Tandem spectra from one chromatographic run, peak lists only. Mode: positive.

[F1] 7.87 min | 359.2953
m/z|Height
81.073|199
84.079|90
95.087|311
109.104|152
116.077|119
121.101|145
126.021|98
133.100|101
139.150|119
149.130|275
153.097|98
161.099|243
161.133|94
165.127|98
167.106|116
175.145|195
177.124|156
177.165|98
199.079|109
202.170|90
241.063|90
243.206|148
249.187|105
262.975|138
263.208|163
265.254|192
270.148|94
311.307|159
321.160|101
341.293|163
342.294|134
342.698|112
357.204|188
357.272|192
357.665|112
359.297|999

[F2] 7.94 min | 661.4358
m/z|Height
229.155|999
230.159|185
273.259|49
389.186|73
661.433|410

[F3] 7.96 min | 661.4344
m/z|Height
229.155|999
230.159|125
339.289|73
389.185|95
661.435|364

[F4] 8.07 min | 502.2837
m/z|Height
124.038|46
397.239|126
415.252|222
416.255|96
433.261|414
451.272|999
452.275|131
461.249|50
479.268|419
480.278|74
481.268|48
483.309|40
487.335|42
499.348|82
500.319|44
500.371|54

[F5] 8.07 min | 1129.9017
m/z|Height
163.150|44
223.173|51
249.185|45
323.276|56
341.286|96
359.295|999
360.299|219
735.588|59
736.596|41
753.603|293
754.608|160
755.607|72

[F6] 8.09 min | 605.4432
m/z|Height
109.101|157
149.134|530
177.169|329
180.100|144
184.044|178
201.066|157
202.073|215
209.158|137
228.195|116
229.156|140
234.131|113
249.190|161
319.671|123
332.167|376
359.294|999
360.293|147
361.198|116
368.721|130
376.724|123
397.235|168
413.724|113
414.268|140
415.260|571
416.265|144
433.262|681
434.262|277
451.274|205
474.941|116
549.321|137
557.917|250
558.384|137
566.909|127
587.936|140
602.393|198
603.353|157
603.419|188

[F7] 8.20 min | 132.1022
m/z|Height
86.097|999
132.103|869

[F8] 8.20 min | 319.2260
m/z|Height
110.071|63
126.029|87
127.107|46
137.139|104
151.099|102
172.050|68
190.087|60
219.186|70
236.242|60
245.122|41
246.983|70
257.225|48
269.196|97
269.717|46
277.162|73
277.714|34
277.884|73
279.151|63
280.142|44
280.752|27
281.906|44
288.109|44
289.137|51
296.130|27
300.932|31
301.134|44
301.299|27
303.226|58
306.125|53
309.108|53
309.168|60
317.212|162
319.223|999

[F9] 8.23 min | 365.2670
m/z|Height
149.108|554
163.121|109
345.327|667
346.330|319
347.339|59
363.258|65
363.289|50
363.337|999
365.264|242

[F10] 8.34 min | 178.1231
m/z|Height
119.087|84
178.123|999

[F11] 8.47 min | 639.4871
m/z|Height
321.207|193
339.221|807
340.227|127
357.231|812
358.235|109
375.242|243
376.242|50
639.488|999

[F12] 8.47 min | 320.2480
m/z|Height
85.091|629
94.073|370
113.096|444
119.086|999
121.103|444
135.084|537
135.116|463
139.118|407
151.150|407
156.089|444
157.155|389
179.103|426
191.180|518
213.182|481
227.201|555
232.098|426
247.245|389
265.249|370
267.164|555
272.162|777
278.201|814
283.264|574
284.263|500
285.171|648
288.197|555
307.664|555
318.738|555

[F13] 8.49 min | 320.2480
m/z|Height
81.071|423
102.030|423
109.102|519
111.117|653
121.064|480
121.101|403
132.013|519
139.116|711
148.988|423
153.130|346
157.126|653
158.157|346
177.085|711
187.147|346
189.137|423
193.070|365
195.174|365
203.128|461
209.197|672
217.162|691
220.055|403
227.197|346
247.239|346
265.251|999
279.124|365
283.261|941
292.198|807
294.073|577
301.672|538
307.248|365
317.164|365
318.288|653

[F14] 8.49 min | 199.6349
m/z|Height
83.084|610
85.101|508
115.112|356
128.948|508
130.065|390
130.093|508
139.071|898
139.149|474
144.980|271
163.146|610
176.919|576
181.142|322
184.091|288
188.126|999
197.851|576

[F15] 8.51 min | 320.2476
m/z|Height
75.026|447
85.100|425
107.083|447
123.067|425
125.135|723
129.036|532
133.033|574
136.125|999
143.103|468
157.008|574
173.128|765
189.164|595
197.049|489
205.188|404
217.211|787
239.288|680
240.201|702
247.160|404
247.247|574
265.250|383
274.186|702
279.126|489
281.275|617
283.260|617
283.279|532
284.261|425
288.152|680
295.197|595
298.194|425
301.280|617
303.186|510
305.244|532
318.215|468

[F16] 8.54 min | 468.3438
m/z|Height
89.061|152
106.064|101
119.082|90
123.085|76
137.102|79
145.109|82
159.116|79
187.148|90
190.033|73
213.131|79
218.125|90
234.994|76
242.126|93
283.177|118
284.142|79
294.321|96
312.345|79
324.324|76
327.348|87
333.239|76
358.237|98
374.307|90
392.285|84
407.291|82
409.719|76
426.297|132
435.181|90
443.225|101
447.326|113
450.332|132
453.346|82
463.527|76
465.304|180
466.328|236
466.783|76
468.341|999

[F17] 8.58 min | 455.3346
m/z|Height
115.034|28
144.094|19
154.944|17
173.096|13
181.041|15
189.088|22
193.155|19
195.017|16
202.138|14
203.174|18
213.159|15
215.092|19
219.172|13
231.033|15
234.087|36
238.918|15
250.131|23
257.164|17
262.148|13
264.170|30
295.848|17
322.253|14
339.220|19
340.168|19
366.102|20
388.331|18
396.343|15
413.265|24
430.333|16
435.372|14
448.220|15
452.806|26
453.214|20
453.279|39
453.798|36
455.334|999

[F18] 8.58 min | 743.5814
m/z|Height
321.241|399
322.242|51
323.256|223
324.257|64
443.313|999
444.316|383
445.316|56
461.326|69

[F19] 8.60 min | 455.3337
m/z|Height
96.088|21
97.104|20
135.119|20
137.131|28
143.104|23
144.103|23
165.096|33
172.955|29
173.133|25
179.149|31
179.179|20
223.167|23
234.084|22
248.174|30
260.138|21
281.171|23
289.132|23
303.226|20
333.168|22
353.249|22
362.731|26
396.309|23
403.276|23
413.213|24
426.369|21
435.322|27
435.362|23
452.272|22
452.495|27
452.821|31
453.291|96
453.340|43
453.407|30
453.750|28
453.793|20
455.334|999

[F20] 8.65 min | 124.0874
m/z|Height
81.073|128
124.086|999

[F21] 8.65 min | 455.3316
m/z|Height
81.034|35
81.070|33
85.102|39
93.070|54
126.058|39
161.137|35
163.149|35
169.037|33
202.016|36
213.165|40
228.976|40
232.094|45
234.125|52
239.052|40
258.167|70
259.149|63
261.142|37
262.180|43
293.196|40
297.181|54
304.179|37
308.180|45
325.275|39
326.280|39
340.225|36
352.199|37
363.216|36
383.377|35
412.230|43
425.273|37
439.353|71
441.380|35
452.277|44
453.303|127
453.779|47
455.336|999

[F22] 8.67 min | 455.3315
m/z|Height
102.053|44
115.036|51
133.089|44
133.109|49
152.918|35
155.091|48
155.109|44
157.106|49
175.049|34
178.083|34
213.103|44
217.017|35
219.176|41
227.123|55
227.204|49
234.153|37
271.101|38
295.135|81
307.073|48
315.240|47
318.150|51
323.102|44
326.170|40
327.166|37
339.227|54
358.190|38
361.308|40
396.340|45
411.369|40
417.230|38
428.292|64
437.326|65
453.293|307
453.381|58
453.793|59
455.333|999

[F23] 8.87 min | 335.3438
m/z|Height
99.117|38
124.102|29
151.097|63
153.056|105
158.123|46
173.131|67
177.044|50
193.168|46
213.007|53
219.037|50
243.155|101
263.253|76
270.927|38
279.152|44
289.288|46
291.167|50
291.284|38
293.313|46
294.253|40
302.977|38
308.698|53
309.176|74
314.209|95
327.185|27
333.243|88
333.325|44
335.341|999

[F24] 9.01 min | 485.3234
m/z|Height
99.080|82
109.100|85
121.109|123
126.131|82
146.998|77
149.109|67
157.096|72
161.135|123
165.127|87
175.088|85
175.112|74
191.111|100
234.085|79
256.143|72
262.156|82
271.153|79
277.210|82
279.242|72
304.198|90
319.250|72
341.309|79
342.170|77
351.184|69
373.113|100
394.793|72
417.253|77
440.317|77
447.338|77
453.789|85
469.334|90
480.891|85
482.364|177
483.263|161
483.309|400
483.369|110
485.320|999

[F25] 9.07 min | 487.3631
m/z|Height
97.101|23
118.084|24
139.112|35
150.105|31
163.148|31
167.086|37
175.077|32
187.042|31
196.178|24
204.089|22
206.068|22
211.170|24
218.105|24
234.100|27
294.144|28
301.182|22
313.262|24
336.166|39
339.287|28
343.231|37
352.759|60
367.196|27
377.266|24
431.347|23
434.167|24
440.297|29
468.392|35
469.324|47
471.343|37
481.378|25
484.313|27
485.229|44
485.289|402
485.324|440
485.407|36
487.358|999

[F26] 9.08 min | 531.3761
m/z|Height
77.037|60
93.072|66
101.060|53
132.103|49
140.070|75
146.113|82
150.091|51
153.172|51
167.113|51
177.113|79
206.112|57
218.146|82
221.058|51
249.067|53
251.090|84
276.203|51
297.226|55
305.171|55
309.205|53
373.230|53
378.222|55
390.176|60
393.193|71
398.874|49
410.210|58
413.363|58
415.247|62
415.325|57
443.237|53
469.231|51
510.317|58
513.344|53
516.415|57
529.282|93
529.351|515
531.382|999

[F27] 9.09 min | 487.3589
m/z|Height
106.065|29
125.060|39
187.038|53
200.032|42
205.118|28
205.163|44
218.880|29
219.173|29
225.180|27
234.080|53
235.098|30
276.126|30
277.228|33
310.236|28
317.196|47
323.179|29
327.168|35
329.183|28
353.127|27
353.247|58
375.277|28
380.263|29
417.268|34
430.240|36
437.234|30
439.266|38
464.876|27
469.332|28
470.332|35
471.350|55
484.339|44
484.404|32
485.290|622
485.322|553
485.404|32
487.354|999

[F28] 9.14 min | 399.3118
m/z|Height
107.084|70
110.106|54
121.102|126
131.977|49
134.081|49
146.994|70
161.135|51
163.114|72
164.928|62
197.162|51
216.923|51
217.104|80
238.954|57
257.145|144
264.112|70
267.067|59
273.044|64
288.241|51
297.237|100
303.211|67
309.204|51
311.292|57
321.332|54
324.357|64
337.259|59
348.259|88
353.257|72
355.282|77
363.982|72
365.816|64
376.227|95
378.748|59
385.305|57
397.196|62
397.345|67
399.310|999

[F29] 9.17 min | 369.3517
m/z|Height
79.052|82
83.077|99
107.091|130
111.119|130
136.109|86
144.964|72
148.128|103
148.970|89
161.095|96
173.010|72
173.042|99
191.186|75
203.186|89
207.176|89
207.209|86
228.099|72
243.215|82
253.181|82
257.228|75
259.226|99
296.184|92
299.274|110
301.211|106
315.268|72
339.180|82
340.100|113
340.193|123
343.207|99
344.175|89
348.198|92
349.260|86
351.298|127
352.326|92
355.225|86
367.252|164
369.353|999

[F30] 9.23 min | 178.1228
m/z|Height
91.050|72
119.053|210
155.976|85
163.936|85
178.126|999

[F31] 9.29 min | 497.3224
m/z|Height
83.085|63
97.064|56
98.984|206
128.065|49
155.011|999
157.102|52
159.114|89
167.112|60
173.019|296
174.021|54
177.107|51
229.048|425
230.057|80
236.212|65
243.138|51
251.075|52
252.198|54
253.176|60
259.131|54
261.125|69
270.131|52
313.150|56
337.254|81
362.306|52
423.289|137
424.276|52
430.203|61
441.225|58
455.356|58
459.387|65
478.326|61
480.286|65
494.409|65
495.302|112
495.346|219
497.319|825

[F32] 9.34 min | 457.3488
m/z|Height
95.087|45
109.104|36
115.038|41
116.021|41
116.056|45
133.102|92
135.123|81
140.073|67
155.095|47
166.058|52
167.063|48
205.020|51
209.131|38
247.206|41
293.246|48
295.170|39
326.803|44
338.189|42
339.672|48
340.675|41
343.192|35
354.323|36
355.258|71
356.333|39
368.230|38
369.345|47
371.193|41
407.227|61
409.728|36
411.745|36
435.674|41
450.211|36
454.301|64
455.327|45
455.400|74
457.349|999

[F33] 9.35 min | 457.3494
m/z|Height
106.043|61
111.079|70
115.035|98
125.120|105
147.150|98
147.898|65
165.090|98
190.137|54
191.972|56
205.123|51
209.016|100
215.183|68
222.927|54
229.200|77
262.155|88
264.162|54
286.136|77
309.228|65
311.160|123
318.221|54
321.173|58
332.149|65
336.707|72
364.309|65
380.714|56
401.271|56
413.344|56
417.736|68
419.315|63
423.325|56
432.226|56
434.153|63
443.749|72
455.314|182
455.431|65
457.350|999

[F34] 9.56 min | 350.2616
m/z|Height
121.035|155
131.006|127
141.128|188
149.003|116
169.016|160
184.077|127
185.051|144
193.038|144
208.177|166
222.131|226
223.049|77
227.046|88
231.141|77
231.169|138
236.211|94
237.185|121
239.980|121
240.097|121
243.205|138
264.269|99
295.155|121
295.189|105
306.114|110
307.300|155
309.930|77
312.233|132
321.206|204
331.162|265
331.207|226
332.204|110
335.209|132
348.231|138
348.287|138
348.328|94
350.259|999

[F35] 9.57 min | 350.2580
m/z|Height
95.068|77
95.087|143
96.090|63
112.030|70
121.098|73
123.108|63
131.005|97
131.085|206
135.110|70
149.009|156
149.094|77
159.119|80
167.023|200
175.110|83
183.041|110
215.065|63
223.053|200
227.137|77
231.102|67
231.147|70
240.161|83
260.051|87
261.091|67
307.950|63
311.162|67
313.215|263
313.287|67
328.174|107
329.242|67
331.215|702
332.214|97
334.205|130
334.317|80
348.261|253
348.341|93
350.258|999

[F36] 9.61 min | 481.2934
m/z|Height
79.057|34
80.946|27
109.098|31
119.092|30
132.098|26
137.057|26
177.136|59
187.151|26
194.125|31
196.074|32
205.083|30
232.109|33
253.152|32
274.257|30
283.183|37
289.163|33
291.193|32
293.157|27
293.245|37
318.715|37
320.699|32
321.254|33
355.111|37
355.185|29
355.225|143
356.234|64
373.238|30
384.198|32
386.292|55
423.045|42
425.278|30
430.208|34
460.355|30
463.289|31
478.389|73
481.293|999

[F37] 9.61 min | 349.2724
m/z|Height
112.029|88
123.120|118
131.087|214
133.101|88
150.063|114
162.119|122
169.017|88
171.117|144
176.068|96
179.035|129
185.133|151
195.175|92
202.173|103
212.058|122
231.079|129
233.158|100
240.155|122
248.166|100
264.290|151
295.203|122
296.183|107
301.216|133
307.203|118
313.202|299
315.235|229
315.280|92
317.209|111
320.233|114
328.752|111
330.243|111
331.216|159
333.295|125
337.207|136
347.259|221
347.294|214
349.267|999

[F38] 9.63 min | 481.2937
m/z|Height
85.028|35
90.063|37
95.084|27
99.044|49
118.091|35
124.104|31
125.135|31
131.087|50
162.137|37
189.086|28
198.075|35
206.088|28
206.117|49
223.063|29
244.100|29
264.240|27
267.213|27
268.210|27
283.173|50
284.145|37
287.028|30
311.158|33
319.267|30
322.083|28
355.227|134
356.231|58
437.764|28
443.356|37
447.364|30
462.361|44
463.355|29
465.280|35
466.326|49
479.086|47
479.309|67
481.294|999

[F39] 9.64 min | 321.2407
m/z|Height
131.082|46
141.142|43
144.936|35
149.133|40
150.944|21
151.071|41
165.089|40
205.079|30
237.189|43
241.107|43
246.993|38
251.046|34
276.205|26
289.729|49
290.159|58
298.207|87
299.117|56
317.177|43
317.204|102
318.199|76
319.212|30
321.239|999

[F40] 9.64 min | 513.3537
m/z|Height
142.026|946
143.029|62
147.120|67
149.133|61
151.153|43
161.127|43
169.100|43
184.076|43
189.168|46
191.103|44
215.031|47
217.084|69
217.129|57
218.195|43
219.135|43
231.143|44
233.078|86
247.211|66
263.157|87
269.241|44
279.235|65
300.170|46
303.236|71
336.181|47
369.352|189
370.344|83
475.314|47
492.375|47
493.295|54
496.346|43
499.387|46
510.288|172
510.331|57
511.332|299
511.400|82
513.348|999

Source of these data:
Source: Mus musculus
MS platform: maXis
Preparation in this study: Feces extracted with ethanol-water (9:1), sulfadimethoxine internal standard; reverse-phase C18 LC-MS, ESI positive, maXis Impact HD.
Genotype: Cd8a knockout
Health: FVB NASH driven HCC, CD8ko
Extract: ethanol-water (9:1)
Antibiotics: none
Method: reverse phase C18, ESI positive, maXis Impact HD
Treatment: high-fat diet
Strain: B6
Time: 6 months
Material: feces
Title: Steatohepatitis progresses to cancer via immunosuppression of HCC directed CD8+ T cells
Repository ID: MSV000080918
